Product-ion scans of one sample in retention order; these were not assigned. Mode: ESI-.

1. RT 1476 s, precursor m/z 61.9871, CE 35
60.992 1; 61.987 100; 61.995 34

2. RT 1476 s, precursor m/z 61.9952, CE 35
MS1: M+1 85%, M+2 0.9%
61.987 100; 61.995 35

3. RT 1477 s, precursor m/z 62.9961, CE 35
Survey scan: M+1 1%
62.996 100

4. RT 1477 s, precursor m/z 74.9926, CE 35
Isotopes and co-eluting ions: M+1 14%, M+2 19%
57.992 1; 72.992 1; 74.993 100

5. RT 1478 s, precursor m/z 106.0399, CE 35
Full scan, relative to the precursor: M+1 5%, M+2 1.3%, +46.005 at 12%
52.925 1; 64.018 12; 65.013 19; 65.997 2; 68.879 1; 79.029 2; 81.062 1; 106.040 100

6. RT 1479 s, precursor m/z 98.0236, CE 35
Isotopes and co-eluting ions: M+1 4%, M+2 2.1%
66.009 8; 68.013 4; 80.013 8; 98.024 100

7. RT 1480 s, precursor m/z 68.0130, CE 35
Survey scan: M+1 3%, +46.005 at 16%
50.002 72; 65.997 4; 68.013 100

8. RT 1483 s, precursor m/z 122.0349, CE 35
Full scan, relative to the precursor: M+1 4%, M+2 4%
62.053 5; 65.013 12; 66.045 4; 66.087 5; 79.029 54; 82.016 46; 92.024 7; 94.029 8; 94.923 4; 95.024 19; 103.049 5; 122.035 100

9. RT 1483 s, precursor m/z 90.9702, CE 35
50.002 27; 59.013 1; 59.966 1; 64.018 3; 74.990 16; 90.970 100

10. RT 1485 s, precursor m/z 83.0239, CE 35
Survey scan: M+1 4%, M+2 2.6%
56.000 1; 65.013 6; 65.997 2; 68.000 2; 83.024 100

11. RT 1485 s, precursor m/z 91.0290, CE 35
50.002 39; 59.966 4; 64.018 4; 74.990 22; 91.029 100

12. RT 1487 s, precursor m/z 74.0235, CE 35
57.992 100; 59.013 5; 59.984 9; 74.024 83

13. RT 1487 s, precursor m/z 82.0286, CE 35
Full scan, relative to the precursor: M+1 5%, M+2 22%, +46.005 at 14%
61.991 1; 64.018 7; 65.997 10; 66.009 5; 82.029 100

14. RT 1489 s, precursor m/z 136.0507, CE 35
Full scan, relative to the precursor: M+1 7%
65.926 31; 96.032 49; 102.088 25; 106.040 64; 109.040 37; 109.941 30; 136.051 100

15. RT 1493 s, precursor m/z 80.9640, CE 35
55.910 1; 61.040 1; 64.018 2; 65.013 3; 76.049 1; 80.964 100

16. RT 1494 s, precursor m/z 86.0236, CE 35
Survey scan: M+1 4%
56.071 4; 57.992 4; 70.073 4; 86.024 100

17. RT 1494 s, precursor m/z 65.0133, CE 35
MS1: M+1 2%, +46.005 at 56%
64.005 5; 65.013 100

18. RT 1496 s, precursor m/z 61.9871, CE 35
61.961 1; 61.987 100; 61.995 37

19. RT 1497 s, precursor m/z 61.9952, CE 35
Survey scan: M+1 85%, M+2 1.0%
61.987 100; 61.995 35

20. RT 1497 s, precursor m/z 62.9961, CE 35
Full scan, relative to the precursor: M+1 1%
60.992 1; 62.996 100

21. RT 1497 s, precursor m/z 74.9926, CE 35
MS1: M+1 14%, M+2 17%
57.992 1; 72.992 1; 74.993 100

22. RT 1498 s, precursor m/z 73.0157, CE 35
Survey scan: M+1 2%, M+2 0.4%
53.966 1; 56.013 3; 57.992 11; 59.013 1; 73.016 100

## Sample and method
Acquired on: Q Exactive
Study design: Stable-isotope probing of natural North Pacific marine microbial communities to track degradation of homarine. Seawater was spiked with 2H3-homarine or left unamended and particulate metabolites were sampled at 2, 24 and 48 hours at two stations.
Preparation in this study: Particulate cells on PVDF filters extracted by mechanical and chemical disruption; pHILIC column (ZIC-pHILIC), ammonium carbonate gradient, Q Exactive HF Orbitrap, polarity switching, 60-900 m/z, resolution 60,000.
Method: data-dependent acquisition, negative mode, collision energy 35
Run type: pooled QC
This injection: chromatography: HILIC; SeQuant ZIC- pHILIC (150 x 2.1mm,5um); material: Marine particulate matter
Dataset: Homarine catabolism: Isotope-tracing metabolomics experiments for cruise TN397
